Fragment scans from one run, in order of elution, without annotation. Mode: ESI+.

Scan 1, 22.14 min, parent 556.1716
m/z:
207.0865, 223.1677, 225.2640, 230.9839, 256.8019, 301.2621, 309.3685, 311.2274, 367.3160, 371.1270, 372.1642, 373.0749, 421.2957, 426.2932, 436.5240, 475.3853, 480.2823, 483.4506, 493.4861, 495.4069, 496.3272, 498.3778, 510.7941, 511.4459, 521.2697, 537.9020, 538.5270, 539.4101
RA:
7, 13, 6, 8, 7, 7, 6, 16, 7, 32, 15, 88, 7, 7, 7, 11, 7, 11, 29, 13, 14, 17, 7, 9, 18, 25, 68, 100

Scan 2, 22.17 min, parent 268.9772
m/z:
109.1008, 110.9467, 125.1558, 135.1157, 198.0351, 211.0666, 251.1429, 251.1993
RA:
58, 35, 38, 54, 36, 42, 35, 100

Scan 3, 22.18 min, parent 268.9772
m/z:
137.1240, 155.0867, 165.1385, 186.9834, 189.1736, 205.1244, 209.1876, 223.2512, 233.2272, 251.1589, 252.2218
RA:
4, 3, 3, 6, 4, 5, 5, 11, 24, 100, 5

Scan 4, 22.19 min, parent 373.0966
m/z:
266.9982, 268.9945, 283.0443, 283.2615, 285.0081, 286.0083, 287.0052, 301.0580, 341.0363, 357.0657
RA:
3, 14, 3, 4, 22, 18, 100, 7, 3, 68

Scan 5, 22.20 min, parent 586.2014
m/z:
223.0564, 225.0216, 299.1528, 357.0402, 358.2086, 359.1118, 371.0866, 372.0722, 373.0711, 374.0912, 375.0579, 375.7410, 522.2383, 523.1342
RA:
3, 4, 3, 6, 3, 8, 9, 17, 96, 56, 100, 4, 4, 29

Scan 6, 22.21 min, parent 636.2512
m/z:
184.0806, 223.0721, 305.2648, 341.1834, 353.2840, 354.3207, 355.1586, 371.0870, 443.3926, 451.4120, 519.1245, 524.4487, 537.4398, 538.3835, 541.2051, 562.4115, 573.1424, 575.5945, 576.3480, 577.2971, 578.5338, 579.4161, 591.3838, 592.5674, 600.4009, 617.8046, 618.5525, 619.4963
RA:
13, 5, 3, 3, 8, 5, 6, 100, 4, 6, 16, 12, 3, 7, 7, 3, 4, 4, 7, 5, 3, 5, 33, 6, 3, 30, 25, 6

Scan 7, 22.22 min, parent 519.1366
m/z:
100.1117, 147.0656, 149.0441, 167.0552, 221.0832, 223.0616, 225.0417, 239.0940, 281.0498, 299.0604, 326.9630, 341.0191, 344.9745, 359.0265, 415.0336, 459.2474
RA:
4, 5, 67, 13, 13, 8, 8, 8, 71, 100, 10, 7, 31, 12, 18, 6

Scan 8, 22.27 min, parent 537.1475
m/z:
149.0441, 150.0420, 167.0549, 223.0622, 263.9005, 281.0500, 282.0500, 299.0608, 300.0605, 304.9032, 322.9134, 342.0160, 345.9743, 360.0299, 360.8373, 394.8428, 415.0365, 416.0343, 419.8508, 434.3091, 435.8438, 436.8522, 453.8552, 478.8631
RA:
20, 3, 6, 3, 9, 21, 23, 25, 24, 29, 43, 5, 7, 9, 26, 6, 5, 20, 96, 3, 6, 12, 16, 100

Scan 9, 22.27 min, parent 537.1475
m/z:
281.0399, 282.0607, 396.3145, 419.9357, 479.0056, 504.1157, 518.4637, 519.5537, 520.1709
RA:
16, 14, 4, 3, 5, 39, 5, 13, 100

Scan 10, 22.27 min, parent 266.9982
m/z:
250.9670, 251.9738, 266.9982
RA:
2, 1, 100

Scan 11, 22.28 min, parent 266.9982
m/z:
123.1419, 137.1269, 140.0440, 153.1240, 155.1143, 157.1643, 165.1298, 166.0950, 167.0005, 169.0158, 187.9793, 193.0203, 207.1421, 209.1142, 211.1061, 221.1185, 222.1671, 225.1136, 231.1001, 239.1766, 248.2466, 249.1945, 250.2724, 250.9968, 251.9806
RA:
13, 3, 4, 7, 8, 4, 13, 6, 3, 16, 8, 10, 12, 11, 26, 6, 3, 9, 6, 4, 18, 100, 5, 16, 3

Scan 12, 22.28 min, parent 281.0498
m/z:
265.0187, 266.9977, 281.0501
RA:
12, 3, 100

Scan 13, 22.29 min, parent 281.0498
m/z:
137.1428, 139.1391, 155.0372, 161.1573, 175.1615, 193.1248, 197.1760, 206.1725, 207.1422, 217.1927, 221.1200, 223.1022, 235.2252, 239.1629, 245.2333, 262.3178, 263.1870, 263.9586
RA:
4, 6, 5, 3, 4, 8, 4, 4, 10, 5, 4, 10, 11, 5, 20, 7, 100, 4

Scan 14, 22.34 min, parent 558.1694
m/z:
242.0930, 267.1964, 279.3226, 299.0365, 311.1940, 313.1401, 314.0958, 337.1863, 372.4020, 373.1903, 374.1810, 375.0724, 411.4250, 417.7227, 422.8679, 435.3458, 437.5122, 445.5096, 477.3777, 494.5508, 495.2687, 513.4339, 521.5184, 523.2078, 539.7574, 540.7291, 541.4618, 543.1595
RA:
9, 11, 9, 12, 17, 16, 12, 12, 18, 100, 43, 66, 18, 25, 17, 13, 8, 9, 8, 10, 28, 18, 13, 55, 49, 54, 95, 10

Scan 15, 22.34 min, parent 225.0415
m/z:
96.0069, 105.0324, 151.0141, 165.1234, 178.8004, 197.0948, 207.1482, 207.1720, 209.0279, 211.0066, 216.9810
RA:
14, 18, 15, 13, 13, 39, 17, 15, 100, 59, 32

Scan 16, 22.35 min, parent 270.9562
m/z:
158.1531, 179.8067, 197.1219, 228.9129, 252.2323, 266.9906
RA:
100, 6, 9, 7, 16, 10

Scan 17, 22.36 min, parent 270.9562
m/z:
113.1112, 158.1565, 159.1369, 159.9475, 171.9998, 211.2103, 229.1026, 235.2245, 252.2454, 253.2291
RA:
7, 9, 100, 3, 9, 6, 6, 5, 4, 19

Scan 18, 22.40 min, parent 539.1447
m/z:
184.0898, 198.9880, 281.0692, 281.9918, 283.0973, 284.1183, 434.3593, 462.1913, 479.5058, 481.1010, 493.3794, 494.5043, 506.0413, 520.5504, 521.4606, 522.2169
RA:
20, 5, 3, 6, 15, 5, 6, 3, 9, 8, 39, 6, 40, 12, 60, 100

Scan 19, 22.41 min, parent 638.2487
m/z:
341.3409, 371.0281, 372.1800, 373.1092, 453.4549, 497.5311, 526.3456, 543.3252, 575.4462, 577.4702, 578.3557, 581.2645, 582.2915, 592.4536, 593.4875, 619.5425, 620.4497, 621.4307
RA:
4, 5, 6, 9, 6, 5, 4, 3, 7, 4, 4, 85, 100, 5, 5, 4, 15, 6

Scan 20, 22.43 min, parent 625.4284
m/z:
219.0597, 220.9601, 295.0308, 337.2211, 369.3982, 370.2175, 372.1441, 431.1174, 437.4057, 440.3737, 443.1746, 479.2324, 482.4494, 495.4523, 507.3082, 518.3563, 541.1739, 562.3999, 564.2957, 565.4639, 567.3448, 579.7118, 580.6090, 581.8569, 590.5591, 598.3799, 607.2712, 608.3669
RA:
58, 19, 18, 10, 12, 18, 22, 10, 13, 35, 14, 10, 12, 12, 13, 12, 10, 45, 11, 25, 18, 14, 18, 17, 20, 11, 100, 56

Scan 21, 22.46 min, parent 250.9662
m/z:
59.0511, 81.0974, 117.0895, 119.1214, 137.0617, 147.0479, 149.1827, 161.1096, 163.1830, 166.0293, 167.0280, 171.1074, 174.9738, 181.1132, 187.2094, 191.0992, 192.1140, 193.1644, 205.1381, 207.2228, 209.0506, 210.0258, 214.0675, 215.1856, 223.0594, 232.1962, 233.1786, 234.2043
RA:
5, 5, 6, 4, 3, 4, 5, 5, 5, 12, 8, 3, 20, 4, 6, 14, 3, 9, 8, 10, 24, 4, 4, 14, 4, 8, 100, 6

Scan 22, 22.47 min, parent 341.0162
m/z:
95.0853, 97.1011, 109.1009, 123.1169, 285.0086, 324.9856, 341.0146
RA:
2, 2, 2, 1, 2, 39, 100

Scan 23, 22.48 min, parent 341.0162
m/z:
95.0935, 109.0089, 137.1141, 140.9781, 181.1733, 183.0658, 201.0810, 211.1302, 225.1051, 248.2283, 253.2302, 265.2206, 267.1495, 269.2033, 281.1039, 282.0740, 283.0707, 285.2089, 295.2695, 296.2114, 299.3587, 305.2246, 306.2015, 309.2421, 322.3838, 323.2714, 324.9087, 326.0555
RA:
11, 5, 10, 5, 9, 6, 8, 6, 9, 7, 8, 13, 6, 8, 100, 6, 9, 27, 8, 23, 51, 11, 6, 10, 24, 85, 53, 57

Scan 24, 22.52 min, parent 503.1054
m/z:
147.0648, 149.0441, 167.0546, 221.0831, 239.0937, 281.0497, 299.0603, 326.9641, 341.0162, 344.9745, 359.0267, 415.0345
RA:
7, 100, 23, 21, 9, 60, 81, 13, 13, 51, 22, 36

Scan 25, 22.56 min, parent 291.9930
m/z:
89.0965, 123.0411, 131.0771, 136.0255, 143.0204, 151.1197, 161.8241, 163.0310, 164.1197, 166.8984, 189.1654, 190.0752, 192.9683, 207.0423, 213.1464, 218.1295, 229.1658, 232.0224, 246.1913, 248.0840, 251.1081, 256.0793, 257.2228, 263.1996, 273.2371, 274.1192, 275.1188, 275.9832
RA:
7, 19, 16, 10, 6, 18, 7, 9, 18, 13, 9, 6, 6, 9, 7, 6, 13, 15, 7, 19, 6, 16, 11, 11, 78, 100, 87, 10

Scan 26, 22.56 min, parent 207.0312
m/z:
125.0705, 164.9290, 178.9634, 189.1266, 189.1624, 192.9784, 196.9741, 207.0312
RA:
62, 6, 2, 2, 2, 4, 8, 100

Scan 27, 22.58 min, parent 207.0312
m/z:
102.0134, 123.1371, 125.1016, 133.1358, 137.1342, 147.1563, 149.1030, 151.0647, 161.1889, 162.1402, 165.1965, 166.1146, 171.1085, 189.1927, 189.9924, 190.9346, 193.0206, 193.9376, 194.9658, 196.0445, 196.9804
RA:
3, 4, 23, 7, 3, 10, 16, 21, 31, 6, 25, 12, 5, 100, 7, 10, 46, 17, 8, 4, 34

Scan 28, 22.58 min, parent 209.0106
m/z:
107.0859, 109.1013, 111.0796, 112.0471, 121.1008, 125.0704, 126.0738, 130.9465, 135.1161, 148.9574, 149.0590, 149.0964, 149.1322, 151.0749, 163.1105, 167.1069, 173.1314, 191.1070, 191.1424, 192.9808, 209.0120
RA:
11, 14, 9, 7, 12, 14, 13, 11, 10, 10, 10, 7, 19, 8, 17, 8, 11, 17, 16, 26, 100

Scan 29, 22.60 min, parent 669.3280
m/z:
170.1169, 181.0250, 227.0420, 245.0920, 283.1082, 313.1184, 353.1849, 369.1809, 501.1422, 557.2036, 613.2659, 669.3284
RA:
7, 18, 3, 9, 12, 30, 4, 100, 4, 60, 86, 37

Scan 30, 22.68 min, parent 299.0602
m/z:
111.0791, 123.1147, 125.1415, 163.0979, 165.1332, 175.0805, 194.1815, 199.0863, 207.1798, 211.1396, 221.1584, 225.1664, 239.0615, 240.1966, 243.2848, 245.1723, 253.2116, 254.2230, 257.3097, 263.2522, 264.2816, 267.2205, 270.3186, 271.2548, 280.2890, 281.2259, 282.2364, 283.0419
RA:
8, 8, 4, 5, 4, 5, 5, 25, 4, 4, 4, 6, 33, 5, 5, 6, 24, 7, 14, 35, 11, 6, 4, 8, 14, 100, 19, 89

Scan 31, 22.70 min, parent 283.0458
m/z:
97.1063, 123.1148, 137.1150, 177.1518, 193.1576, 199.2197, 211.1491, 219.2169, 227.1519, 237.2869, 247.1987, 248.1713, 265.1940, 266.2099, 267.0167
RA:
6, 4, 5, 5, 4, 3, 45, 3, 6, 5, 40, 8, 100, 20, 13

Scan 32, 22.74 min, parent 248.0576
m/z:
121.1001, 135.1164, 169.0252, 171.0424, 188.0484, 203.0122, 204.0345, 205.0268, 207.0312, 209.0108, 225.0419, 227.0202, 238.9671
RA:
4, 4, 3, 3, 4, 5, 6, 48, 7, 5, 100, 7, 5

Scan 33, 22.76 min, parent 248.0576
m/z:
124.0767, 136.0639, 149.0746, 166.0645, 177.1682, 177.8979, 188.0286, 204.0104, 205.0385, 207.0226, 209.1403, 212.0164, 220.0777, 225.1366, 230.1427, 231.1276
RA:
3, 12, 8, 6, 4, 5, 8, 18, 16, 100, 9, 9, 9, 10, 18, 5

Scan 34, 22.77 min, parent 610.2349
m/z:
149.0440, 167.0543, 221.0830, 239.0936, 266.9978, 281.0495, 285.0083, 299.0602, 344.9745, 355.0680, 400.9828, 415.0348, 418.9934
RA:
18, 3, 27, 14, 4, 14, 28, 19, 6, 100, 11, 9, 7

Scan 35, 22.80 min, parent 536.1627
m/z:
147.0651, 149.0441, 167.0547, 221.0829, 223.0628, 239.0942, 281.0497, 299.0602, 326.9638, 341.0161, 344.9743, 359.0273, 415.0346, 417.8563, 476.8694
RA:
4, 57, 12, 14, 11, 7, 84, 100, 7, 9, 24, 19, 46, 7, 7

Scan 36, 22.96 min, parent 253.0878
m/z:
59.0915, 123.1453, 141.0922, 145.1209, 147.0576, 149.0973, 151.1336, 157.1910, 165.1480, 169.1183, 175.1064, 189.1605, 193.0710, 194.9902, 197.1066, 207.1585, 211.0008, 217.2052, 235.1583, 236.2517
RA:
26, 5, 4, 3, 5, 3, 5, 4, 7, 13, 5, 7, 26, 61, 11, 16, 91, 19, 100, 8

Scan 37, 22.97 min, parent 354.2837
m/z:
103.0890, 175.0706, 267.0019, 309.2173, 336.3679, 337.2185
RA:
100, 73, 28, 4, 12, 34

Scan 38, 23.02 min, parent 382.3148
m/z:
103.0878, 121.1464, 175.1077, 267.0260, 269.0818, 270.2130, 322.2879, 323.2825, 324.0891, 325.2704, 326.2349, 336.3979, 337.2202, 339.1459, 340.1635, 341.2969, 346.2002, 351.9203, 364.2715, 365.2218
RA:
100, 3, 51, 3, 7, 3, 41, 6, 5, 6, 4, 5, 44, 3, 8, 22, 6, 3, 67, 15

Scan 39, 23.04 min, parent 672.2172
m/z:
223.1753, 237.0386, 281.0270, 297.0429, 298.9965, 327.2750, 355.0912, 367.2673, 371.0747, 373.0244, 553.9234, 573.5251, 574.6447, 575.7248, 577.1649, 593.1621, 594.5329, 595.2625, 607.1819, 608.5248, 609.2342, 611.6059, 614.5142, 627.5756, 637.2717, 653.6658, 654.5344, 655.5556
RA:
5, 39, 100, 81, 31, 6, 72, 13, 32, 15, 4, 13, 7, 3, 50, 12, 15, 63, 4, 12, 74, 4, 4, 4, 7, 6, 13, 17

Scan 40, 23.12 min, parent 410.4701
m/z:
97.1173, 123.0949, 216.9506, 321.2389, 328.1096, 339.0631, 347.2764, 350.2932, 364.4383, 365.2385, 366.2385, 369.1402, 374.3946, 375.3093, 392.2667, 393.2542
RA:
4, 6, 100, 4, 10, 3, 3, 12, 4, 35, 3, 6, 3, 4, 34, 21

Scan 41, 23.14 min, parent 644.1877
m/z:
206.9902, 270.2642, 281.2732, 361.1172, 362.0892, 431.0835, 432.9239, 491.1442, 503.3662, 507.0140, 523.5734, 538.9779, 545.5372, 546.3944, 559.2985, 563.2769, 566.8838, 579.6975, 580.5169, 581.1902, 584.4819, 585.5100, 595.2670, 598.4984, 599.2870, 625.5156, 626.4631, 627.5116
RA:
6, 5, 4, 100, 26, 8, 12, 5, 6, 16, 4, 4, 7, 5, 5, 5, 5, 4, 6, 68, 7, 7, 5, 11, 13, 17, 38, 16

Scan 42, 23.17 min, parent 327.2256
m/z:
174.9257, 250.9376, 251.7932, 253.2592, 267.1855, 281.1399, 285.2426, 291.1591, 295.2470, 309.1484, 310.2608
RA:
15, 100, 3, 3, 10, 3, 4, 3, 4, 24, 7

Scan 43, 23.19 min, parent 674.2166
m/z:
237.1052, 281.1129, 282.0415, 283.0166, 297.0093, 298.0613, 299.0340, 301.0313, 355.1663, 356.1613, 357.0628, 372.1794, 373.1411, 375.0208, 579.1851, 595.3113, 596.4464, 597.2166, 610.5387, 611.2548, 614.4561, 615.4224, 629.6204, 638.2566, 639.4105, 655.6068, 656.5031, 657.5714
RA:
25, 65, 36, 67, 50, 28, 62, 13, 40, 16, 55, 14, 46, 14, 53, 20, 24, 96, 13, 100, 23, 14, 19, 13, 15, 25, 55, 49

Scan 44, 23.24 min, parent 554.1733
m/z:
227.0862, 251.1291, 283.2732, 311.2156, 365.1260, 371.0939, 424.3135, 431.1593, 449.1926, 463.5115, 469.1030, 473.4032, 476.1259, 477.3878, 480.3297, 489.8371, 490.5100, 491.5049, 494.1656, 495.2457, 496.3447, 507.5198, 509.2686, 510.3503, 519.3979, 535.7028, 536.4980, 537.4949
RA:
7, 7, 9, 10, 7, 21, 10, 13, 19, 8, 7, 19, 7, 7, 7, 6, 8, 40, 14, 9, 12, 9, 100, 16, 28, 27, 69, 61

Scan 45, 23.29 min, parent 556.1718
m/z:
223.1483, 283.1646, 284.1593, 297.3573, 311.3629, 323.2557, 327.2559, 373.2549, 381.2347, 426.2547, 435.2673, 439.3632, 447.4252, 451.3226, 475.4941, 492.4655, 493.4096, 496.1975, 497.3308, 498.4387, 510.4323, 511.3751, 512.3234, 519.8497, 520.5055, 537.5943, 538.3782, 539.4571
RA:
8, 9, 10, 11, 11, 8, 8, 13, 13, 13, 8, 10, 8, 10, 22, 16, 100, 18, 16, 17, 20, 52, 10, 9, 10, 27, 68, 93

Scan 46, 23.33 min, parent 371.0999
m/z:
116.9676, 195.0350, 268.9485, 285.0084, 310.9955, 329.0060, 353.0418, 355.0681
RA:
14, 100, 8, 8, 10, 11, 4, 9

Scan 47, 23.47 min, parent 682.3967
m/z:
353.1862, 525.2144, 581.2775, 637.3390
RA:
29, 7, 48, 100

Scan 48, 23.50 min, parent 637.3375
m/z:
165.0303, 241.0612, 297.1238, 353.1862, 393.0854, 525.1522, 525.2201, 581.1976, 581.2818, 637.3395
RA:
16, 7, 13, 100, 3, 5, 25, 9, 90, 84

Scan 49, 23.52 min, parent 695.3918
m/z:
184.0723, 211.7680, 328.8497, 353.1844, 416.1492, 447.4326, 454.1716, 506.3471, 581.2770, 587.4811, 621.1692, 637.3386, 692.4279
RA:
18, 6, 5, 17, 5, 5, 5, 7, 43, 5, 6, 100, 7

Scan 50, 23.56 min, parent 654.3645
m/z:
397.3052, 467.1805, 469.4867, 470.5264, 517.1497, 569.0191, 573.4028, 591.3779, 594.4277, 596.5422, 609.5302, 611.3418, 636.4421, 637.3600
RA:
5, 3, 7, 3, 3, 5, 11, 25, 3, 9, 6, 4, 24, 100

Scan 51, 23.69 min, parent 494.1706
m/z:
123.1131, 184.0920, 258.2144, 307.1476, 364.3469, 419.3482, 430.7328, 431.4530, 434.1001, 435.4381, 436.4135, 445.2075, 448.2384, 449.3814, 450.1787, 458.1601, 475.4658, 476.4117, 477.3535, 478.1449
RA:
4, 6, 4, 8, 5, 3, 3, 23, 10, 5, 7, 30, 8, 100, 5, 4, 11, 39, 20, 12

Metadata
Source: Mus musculus
Mass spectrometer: LTQ Orbitrap Velos Pro
Time: 2 days
Method: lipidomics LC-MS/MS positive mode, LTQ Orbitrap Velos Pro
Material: lung
Data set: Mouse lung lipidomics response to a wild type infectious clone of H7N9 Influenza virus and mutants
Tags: omics, lipidomics, H7N9
